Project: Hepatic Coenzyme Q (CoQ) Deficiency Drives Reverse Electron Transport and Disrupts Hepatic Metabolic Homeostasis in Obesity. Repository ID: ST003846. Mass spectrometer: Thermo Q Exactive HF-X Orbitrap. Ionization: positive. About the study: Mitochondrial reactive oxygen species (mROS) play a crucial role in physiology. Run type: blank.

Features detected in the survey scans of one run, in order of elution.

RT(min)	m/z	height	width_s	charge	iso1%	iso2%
7.12	196.155	1.9e4	85	-	-	-
7.12	241.156	1.8e4	84	-	-	-
7.12	121.085	1.3e4	83	-	-	-
7.12	226.180	1.3e4	59	-	-	-
7.12	194.103	1.1e4	52	-	-	-
7.12	154.086	1.1e4	7	-	-	-
7.12	198.160	9.9e3	27	-	-	-
7.12	143.118	8.9e3	7	-	-	-
7.14	234.082	8.5e3	12	-	-	-
7.14	256.965	7.9e3	9	-	-	-
7.16	388.342	1.5e4	69	-	-	-
7.16	228.196	9.5e3	8	-	-	-
7.16	76.076	8.9e3	8	-	-	-
7.19	157.123	1.3e4	40	-	-	-
7.19	210.160	8.2e3	9	-	-	-
7.21	229.034	1.3e4	82	-	-	-
7.21	174.113	1.2e4	49	-	-	-
7.21	148.112	1.1e4	10	-	-	-
7.21	127.076	1.0e4	44	-	-	-
7.23	446.847	1.3e4	106	-	-	-
7.23	126.092	1.2e4	65	-	-	-
7.23	258.180	1.1e4	38	-	-	-
7.23	223.116	1.0e4	29	-	-	-
7.25	266.173	1.3e4	59	-	-	-
7.25	199.144	9.4e3	14	-	-	-
7.25	224.128	8.9e3	12	-	-	-
7.28	114.070	1.1e4	103	-	-	-
7.28	226.108	9.3e3	16	-	-	-
7.28	277.201	8.5e3	12	-	-	-
7.30	296.918	2.8e4	130	-	-	-
7.30	144.951	1.7e4	15	-	-	-
7.32	414.270	1.7e4	71	-	-	-
7.32	106.066	1.5e4	195	-	-	-
7.32	183.150	1.4e4	219	-	-	-
7.32	317.115	1.1e4	24	-	-	-
7.32	474.806	9.9e3	18	-	-	-
7.32	334.137	9.2e3	15	-	-	-
7.32	149.108	8.7e3	14	-	-	-
7.35	180.063	1.5e4	93	-	-	-
7.35	315.087	1.2e4	41	-	-	-
7.35	90.056	1.2e4	45	-	-	-
7.35	185.081	9.6e3	11	-	-	-
7.37	187.058	3.4e4	63	-	-	-
7.37	156.139	1.6e4	112	-	-	-
7.37	186.186	1.3e4	59	-	-	-
7.37	101.060	9.2e3	14	-	-	-
7.37	131.163	9.0e3	13	-	-	-
7.37	278.106	7.3e3	10	-	-	-
7.39	95.061	1.4e4	24	-	-	-
7.39	133.076	1.2e4	77	-	-	-
7.39	234.082	9.8e3	35	-	-	-
7.39	330.987	8.9e3	15	-	-	-
7.39	116.002	8.3e3	10	-	-	-
7.39	225.196	7.7e3	17	-	-	-
7.41	194.079	3.6e4	369	-	-	-
7.41	198.971	1.9e4	52	-	-	-
7.41	129.957	1.7e4	195	-	-	-
7.41	262.192	1.3e4	123	-	-	-
7.41	233.202	1.2e4	63	-	-	-
7.41	356.914	1.2e4	75	-	-	-
7.41	206.166	1.0e4	11	-	-	-
7.41	221.090	9.6e3	27	-	-	-
7.41	151.087	9.0e3	15	-	-	-
7.41	154.086	8.3e3	21	-	-	-
7.41	314.142	6.7e3	8	-	-	-
7.43	147.077	1.6e4	9	-	-	-
7.43	261.077	1.2e4	29	-	-	-
7.43	236.213	1.2e4	42	-	-	-
7.43	298.111	1.1e4	39	-	-	-
7.43	251.047	1.1e4	14	-	-	-
7.43	239.089	9.5e3	15	-	-	-
7.43	217.163	8.2e3	11	-	-	-
7.46	245.063	1.9e4	7	-	-	-
7.46	241.059	9.7e3	20	-	-	-
7.46	126.128	8.0e3	16	-	-	-
7.48	160.133	2.6e4	9	-	-	-
7.48	130.050	1.6e4	10	-	-	-
7.48	172.944	1.1e4	15	-	-	-
7.48	158.097	1.1e4	27	-	-	-
7.48	152.127	1.1e4	37	-	-	-
7.48	272.186	1.0e4	39	-	-	-
7.48	199.170	7.3e3	8	-	-	-
7.51	200.201	8.6e3	25	-	-	-
7.53	325.144	8.0e3	9	-	-	-
7.56	365.158	1.3e4	63	-	-	-
7.56	152.107	9.7e3	29	-	-	-
7.56	131.118	9.0e3	18	-	-	-
7.58	250.892	2.6e4	112	-	-	-
7.58	390.259	1.1e4	20	-	-	-
7.58	477.310	8.6e3	11	-	-	-
7.58	208.939	8.0e3	10	-	-	-
7.60	345.002	1.6e4	90	-	-	-
7.60	474.911	8.5e3	13	-	-	-
7.60	76.076	7.5e3	20	-	-	-
7.63	184.046	1.1e4	13	-	-	-
7.63	182.129	1.0e4	11	-	-	-
7.63	109.077	1.0e4	13	-	-	-
7.65	223.097	1.3e4	51	-	-	-
7.65	540.777	8.3e3	20	-	-	-
7.67	143.118	1.1e4	27	-	-	-
